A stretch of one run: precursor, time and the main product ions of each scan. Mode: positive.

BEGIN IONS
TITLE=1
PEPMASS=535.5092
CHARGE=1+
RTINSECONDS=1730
99.1039 97
113.1412 145
121.0805 127
123.0592 400
127.1353 148
135.1392 180
137.0699 192
141.0411 187
149.1060 178
151.1831 141
155.1784 217
165.0287 120
177.1297 169
191.1684 157
219.2271 224
225.2784 569
253.2508 113
263.2761 581
279.3516 114
289.3031 603
293.3297 135
307.3517 999
END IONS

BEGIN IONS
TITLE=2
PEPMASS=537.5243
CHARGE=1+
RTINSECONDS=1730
99.0894 127
113.0795 73
123.0488 84
125.0377 59
127.0907 155
137.1487 48
141.0774 226
151.0744 42
155.1138 140
165.1803 47
169.1884 102
179.2271 36
183.1565 142
207.1799 37
225.2051 428
253.2837 43
257.2552 112
281.3008 999
297.2564 352
309.3256 68
519.2607 38
520.2087 46
END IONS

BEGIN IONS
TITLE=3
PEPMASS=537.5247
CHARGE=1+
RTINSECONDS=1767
99.1004 119
113.1325 101
123.0887 85
125.1360 20
127.1036 151
137.1511 63
139.1138 21
141.0609 157
155.1233 190
169.1361 129
197.0977 21
225.1887 324
239.2855 206
263.2832 369
279.9091 25
281.2377 999
297.2783 373
520.3131 21
END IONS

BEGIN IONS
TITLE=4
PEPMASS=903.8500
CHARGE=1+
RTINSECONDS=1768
562.5710 27
564.7026 42
576.6224 29
590.6327 35
599.7231 20
601.5254 47
602.8275 45
603.6583 170
604.6609 398
605.8782 32
621.7679 25
633.7430 22
639.5956 30
817.7540 46
843.8622 999
845.8754 200
868.7266 44
872.9910 40
885.5897 29
886.9348 85
896.0796 22
END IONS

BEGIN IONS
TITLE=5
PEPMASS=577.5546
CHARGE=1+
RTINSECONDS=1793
113.1367 130
127.1592 142
135.0633 296
141.1608 230
149.1349 183
151.1211 241
155.1757 195
165.1591 189
191.2387 107
239.2184 789
247.3044 375
263.3073 151
265.2708 999
277.3369 208
281.2270 318
295.2115 445
307.3386 354
313.3864 538
323.3104 222
503.6072 160
560.5156 110
569.1304 109
END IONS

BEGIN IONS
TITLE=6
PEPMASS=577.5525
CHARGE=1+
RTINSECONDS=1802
123.0349 71
135.0600 91
137.1000 46
149.0945 83
151.0748 86
163.1731 58
165.2164 51
169.1263 44
177.1927 48
237.2790 45
239.1790 519
247.2397 246
265.2475 999
265.8805 80
295.3383 91
309.3117 68
313.3184 96
321.3081 289
323.3182 52
503.5853 152
521.6462 44
559.5801 39
END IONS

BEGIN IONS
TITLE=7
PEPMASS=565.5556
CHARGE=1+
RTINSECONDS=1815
113.0759 123
123.0781 94
127.0509 226
137.1320 66
141.0960 176
151.1948 53
155.1307 287
165.1654 25
169.0880 352
183.2147 266
197.1728 234
211.1991 98
239.2013 163
253.2532 481
253.8649 55
281.2987 242
282.3164 25
291.2075 414
297.3085 521
309.2456 999
325.4034 87
548.4395 40
END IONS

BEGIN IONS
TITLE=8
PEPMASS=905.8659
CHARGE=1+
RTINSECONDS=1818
284.3243 208
355.2651 638
398.0639 431
463.4474 313
589.6779 203
592.6726 267
601.5665 817
605.7602 156
617.6380 452
623.4617 661
637.0811 398
641.5046 301
649.6640 245
653.4618 999
676.6732 227
815.6756 749
820.5462 345
835.4363 287
845.7274 99
864.3702 763
870.6502 176
889.1119 291
END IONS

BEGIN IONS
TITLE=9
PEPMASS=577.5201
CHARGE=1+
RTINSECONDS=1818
121.0410 61
123.0384 48
135.0320 110
137.1612 81
149.1770 85
151.0860 61
163.0935 58
165.1211 60
177.1844 46
179.1802 24
221.2791 58
237.2525 36
239.2213 464
247.2681 269
265.2358 999
265.8669 71
293.3438 33
313.2907 185
321.3658 217
323.2928 25
503.4879 174
521.5596 35
END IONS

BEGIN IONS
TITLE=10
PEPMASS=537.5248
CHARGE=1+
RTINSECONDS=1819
113.0824 98
123.1454 94
127.0087 217
137.1275 61
141.0289 211
151.1206 44
155.1531 208
165.0282 33
169.1747 116
211.1398 32
225.1512 468
239.2438 129
253.2321 32
257.3248 73
263.2682 276
281.2230 999
281.9401 87
297.2415 300
504.1216 65
518.9379 46
519.6268 46
520.3344 116
END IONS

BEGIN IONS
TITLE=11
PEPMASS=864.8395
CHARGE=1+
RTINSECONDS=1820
208.1848 31
262.3283 39
341.4122 47
421.3954 69
537.6244 72
563.5878 81
565.7379 706
567.1804 24
577.5696 144
578.4085 34
580.0660 142
591.6056 999
605.6439 81
613.5149 31
805.8453 38
823.0219 63
846.5285 42
847.7471 330
848.3894 67
END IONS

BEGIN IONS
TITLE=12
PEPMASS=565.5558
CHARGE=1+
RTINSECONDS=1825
113.0533 145
123.1399 47
127.0555 226
137.1583 136
141.0465 294
155.1374 234
155.9729 30
169.1470 391
179.2178 34
183.2036 286
221.1879 23
225.1889 95
239.2745 198
253.2772 471
267.2687 60
281.2593 352
285.2941 33
291.2743 546
297.3113 483
309.2303 999
325.4051 194
537.9830 21
END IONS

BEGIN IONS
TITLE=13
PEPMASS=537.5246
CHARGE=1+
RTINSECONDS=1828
99.0465 109
113.1402 69
123.0589 102
137.1066 69
141.0609 205
155.1369 201
169.1133 147
221.2640 32
225.2706 350
225.9706 35
239.1504 100
257.2725 139
263.3021 283
281.2046 999
297.3578 354
309.3800 39
477.3025 46
495.0828 44
504.2018 116
519.3906 114
520.1482 223
521.2420 36
END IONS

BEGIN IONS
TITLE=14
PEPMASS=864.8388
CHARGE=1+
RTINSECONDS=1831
544.6712 135
565.6007 999
577.6934 353
579.6784 264
580.8157 175
591.6700 641
597.8936 339
598.8636 151
605.8430 298
611.9881 423
612.7697 141
651.5826 220
657.5778 105
679.6360 209
732.6956 316
777.8162 271
778.6804 140
805.6037 161
806.7502 453
845.8162 224
846.6949 242
847.9293 477
END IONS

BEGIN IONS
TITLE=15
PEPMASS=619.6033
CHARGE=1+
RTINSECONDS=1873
127.1475 216
141.0968 324
155.0650 550
169.1671 446
183.1344 402
197.2330 456
225.1651 451
253.2192 689
281.1801 547
289.2061 266
291.2358 699
293.3147 298
307.2554 462
309.2606 999
321.3948 258
323.3737 278
335.2718 261
337.2748 409
345.3807 672
349.3109 266
351.2812 747
363.3799 678
END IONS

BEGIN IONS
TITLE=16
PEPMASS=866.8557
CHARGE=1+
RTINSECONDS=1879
207.9949 300
551.7705 332
562.8214 239
565.5447 657
579.6909 498
580.5701 261
589.6880 269
593.6025 956
612.6971 260
659.5126 435
681.5943 896
691.5555 336
749.1510 358
751.0955 867
769.7612 258
779.6061 999
789.7413 337
808.6657 694
809.4388 336
848.2896 262
849.0248 417
849.8491 279
END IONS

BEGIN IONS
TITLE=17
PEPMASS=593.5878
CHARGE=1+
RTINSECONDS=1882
113.1177 266
137.0426 103
141.1487 288
155.1434 452
169.1977 222
179.1753 73
183.0843 408
197.1947 281
225.2406 218
239.2789 96
253.3057 435
263.3174 139
281.1494 394
285.3156 104
291.3012 700
297.2916 101
309.2298 999
319.3568 127
325.3391 746
326.2269 133
353.4189 112
585.0170 91
END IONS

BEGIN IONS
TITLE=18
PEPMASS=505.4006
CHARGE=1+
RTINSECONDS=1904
117.1440 555
121.0288 829
139.1462 632
164.9230 749
166.9385 648
183.1811 543
212.2607 679
279.8122 649
289.0351 709
317.1609 560
328.1900 999
333.1242 599
343.1328 918
380.3919 700
412.4734 670
445.1928 936
END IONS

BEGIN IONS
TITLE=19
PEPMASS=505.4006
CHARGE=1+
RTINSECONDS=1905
175.0103 112
253.0486 387
257.1989 94
264.2906 135
269.0549 161
301.2047 109
315.3708 125
387.2399 169
388.1872 286
389.0846 216
390.0887 107
399.9651 115
418.1964 101
443.3643 138
445.4144 130
447.1419 187
463.1335 150
469.3389 201
487.5114 999
488.4208 664
490.0220 97
496.9944 571
END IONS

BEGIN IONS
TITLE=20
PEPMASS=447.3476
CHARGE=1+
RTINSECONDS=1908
85.0005 380
86.0980 120
99.0762 390
100.1359 55
141.0602 999
142.1152 477
149.0989 95
150.0410 44
289.0337 773
290.1741 997
307.2582 231
308.1295 346
361.2363 31
389.2888 35
390.4464 33
392.1216 45
431.7334 41
439.5280 27
END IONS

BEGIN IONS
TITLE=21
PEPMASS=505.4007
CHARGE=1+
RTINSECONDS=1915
174.0553 242
249.2272 291
252.9755 232
268.9780 334
357.0584 162
386.1444 227
387.2670 464
388.2066 256
389.2863 318
404.2661 185
423.1174 165
445.2549 586
446.3276 509
447.2216 631
448.0411 486
460.8452 164
463.2121 337
469.4026 424
487.4896 920
488.4461 999
496.7911 332
505.4054 629
END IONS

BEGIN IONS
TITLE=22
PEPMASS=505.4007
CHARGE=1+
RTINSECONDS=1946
240.8493 81
253.0284 192
322.8481 107
365.1471 94
379.2253 171
385.3181 116
387.3465 152
388.1121 173
390.1528 154
425.2821 120
445.1844 522
446.1882 249
447.1994 300
448.1747 106
461.4245 112
463.1985 117
469.1853 179
478.5341 151
487.3480 999
488.2784 665
489.0408 176
496.7624 332
END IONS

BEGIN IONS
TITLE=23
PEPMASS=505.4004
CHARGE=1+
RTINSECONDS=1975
174.1251 116
253.0613 275
379.2793 202
385.2306 169
387.1797 260
388.3502 214
389.1074 225
392.9598 315
400.7338 140
420.1511 189
421.2936 113
445.2714 486
446.8369 999
447.9537 195
461.3302 185
463.7716 193
469.5075 137
487.4994 470
488.3874 492
489.2021 125
496.9747 908
505.4028 589
END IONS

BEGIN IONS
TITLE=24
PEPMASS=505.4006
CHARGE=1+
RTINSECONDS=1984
109.8772 565
121.0285 709
130.9123 561
133.1653 571
153.0158 564
174.1281 740
205.1576 615
254.9788 508
314.9202 549
328.1876 798
343.1331 999
414.1185 546
429.8198 526
END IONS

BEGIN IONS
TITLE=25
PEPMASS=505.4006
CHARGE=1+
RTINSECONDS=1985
177.0884 115
193.0691 243
198.7954 154
331.2305 156
347.4041 142
377.1958 133
385.2211 205
387.2450 318
388.2868 148
389.3356 346
393.4622 117
418.1865 196
431.8745 340
445.2151 892
447.2941 346
449.3904 163
462.2253 157
463.0104 379
470.0621 195
487.4667 999
488.4794 963
496.7478 368
END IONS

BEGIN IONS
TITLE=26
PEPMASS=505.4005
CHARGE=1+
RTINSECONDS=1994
192.9431 94
253.0883 322
334.2607 157
335.1845 205
378.2823 251
385.2133 121
389.1844 402
431.4498 134
445.2126 699
446.0359 203
447.2458 504
447.9579 287
448.8762 99
462.4331 184
463.8653 104
469.3544 100
473.5412 98
475.1951 166
487.4883 830
488.4420 999
489.5557 190
496.8344 469
END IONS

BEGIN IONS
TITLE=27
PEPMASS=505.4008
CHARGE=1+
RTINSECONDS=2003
121.0290 869
174.1161 385
174.1266 538
299.8984 532
343.1292 675
391.7292 441
412.2452 479
445.1966 999
465.9695 538
484.3580 416
END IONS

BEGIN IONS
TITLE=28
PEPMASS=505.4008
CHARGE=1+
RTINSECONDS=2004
198.9597 107
253.0470 235
334.7981 125
339.2406 88
368.9336 89
385.2234 119
387.4228 178
392.9137 140
407.4189 130
409.2416 146
433.1248 143
445.2184 414
446.2498 210
447.1814 384
448.1579 255
461.4104 122
463.1635 101
469.4414 84
470.5157 97
487.4579 999
488.3958 498
496.9211 87
END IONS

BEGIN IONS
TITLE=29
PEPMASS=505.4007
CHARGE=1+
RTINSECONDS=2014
252.9452 87
281.9613 75
331.2065 108
332.2226 87
343.1490 79
350.7009 66
387.1449 91
388.2514 84
389.1891 121
445.3981 114
446.3724 75
447.1956 196
461.4878 67
463.1633 84
469.3741 98
486.2907 74
487.4942 999
488.3620 722
489.2965 71
490.1328 67
493.8068 70
497.0865 240
END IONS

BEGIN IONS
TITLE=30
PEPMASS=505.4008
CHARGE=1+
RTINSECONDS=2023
174.8775 110
258.2049 135
271.1275 125
329.3158 133
379.2394 125
380.4176 111
387.2444 197
388.4300 182
389.2259 204
414.7843 191
438.2969 122
445.1434 510
446.2060 286
447.2972 244
448.1464 228
461.2756 132
463.2297 238
487.4833 739
488.4538 999
496.9731 467
497.5779 200
505.3940 719
END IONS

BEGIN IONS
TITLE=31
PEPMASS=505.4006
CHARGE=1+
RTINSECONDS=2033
193.0399 139
253.0248 343
357.2697 262
361.3545 209
371.1712 249
377.9657 183
379.1753 142
387.2542 666
389.2171 315
394.3159 150
419.1670 143
431.2822 167
443.4570 139
445.2202 817
446.0648 270
447.3814 321
463.3087 142
469.1051 240
486.7051 381
487.5398 999
488.4572 434
497.1580 434
END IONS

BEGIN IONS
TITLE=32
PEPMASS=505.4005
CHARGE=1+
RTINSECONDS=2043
221.1799 79
254.0478 75
269.1544 108
306.2152 59
310.1255 65
325.2457 60
337.3454 68
348.4013 64
379.3817 100
387.2200 285
388.2603 113
389.3033 195
390.3913 71
420.3374 180
445.3300 605
447.1111 452
463.3571 214
469.9761 108
487.5852 999
488.4825 162
496.9742 152
497.6636 90
END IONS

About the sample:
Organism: Homo sapiens
Instrument: LTQ Orbitrap Velos
Study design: Lipidomics of human cell lines to see how Zika virus infection changes host lipids, especially sphingolipids. Huh7 cells were mock or Zika infected for 24 and 48 h, HEK293T cells expressed ZIKV NS4B versus empty vector, and Huh7 cells were treated with sphingolipid synthesis inhibitors versus vehicle.
Strain: HEK293T cell line
Material: cultured cells (lipid extract)
Method: positive ion mode lipidomics, LC-MS/MS
Genotype: ZIKV NS4B expression
Dataset: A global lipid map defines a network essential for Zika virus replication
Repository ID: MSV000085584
